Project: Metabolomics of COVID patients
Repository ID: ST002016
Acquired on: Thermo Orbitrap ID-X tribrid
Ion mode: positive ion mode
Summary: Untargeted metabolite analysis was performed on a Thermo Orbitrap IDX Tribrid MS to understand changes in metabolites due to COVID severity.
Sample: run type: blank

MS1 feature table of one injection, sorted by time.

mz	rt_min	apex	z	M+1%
183.906	14.55	3.3e5	-	-
251.026	14.55	2.8e5	-	-
239.006	14.56	1.4e6	-	-
212.973	14.56	1.3e6	-	-
198.994	14.56	9.6e5	-	-
206.980	14.56	6.1e5	-	-
160.983	14.56	4.4e5	-	-
217.005	14.56	4.3e5	-	-
204.985	14.56	4.2e5	-	-
211.011	14.56	3.4e5	-	-
254.954	14.56	3.0e5	-	-
246.930	14.56	2.6e5	-	-
135.023	14.57	2.7e6	1	4
187.001	14.57	7.6e5	-	-
201.017	14.57	5.9e5	-	-
237.011	14.57	4.8e5	-	-
259.974	14.57	3.8e5	-	-
129.028	14.57	3.5e5	-	-
240.939	14.57	3.2e5	-	-
135.957	14.57	3.0e5	-	-
224.993	14.57	3.0e5	-	-
79.014	14.57	2.5e5	-	-
181.029	14.57	2.4e5	-	-
160.990	14.57	2.3e5	-	-
198.958	14.57	2.3e5	-	-
210.978	14.57	2.3e5	-	-
228.908	14.57	2.3e5	-	-
121.008	14.57	3.4e6	-	-
145.967	14.57	3.4e5	-	-
162.992	14.57	2.3e5	-	-
227.947	14.58	5.6e5	-	-
186.974	14.58	2.4e5	-	-
153.034	14.59	1.1e6	-	-
219.028	14.59	6.0e5	-	-
237.885	14.59	3.8e5	-	-
247.934	14.59	2.3e5	-	-
93.013	14.59	1.5e6	-	-
205.012	14.59	6.1e5	-	-
261.949	14.59	5.6e5	-	-
143.999	14.59	4.8e5	-	-
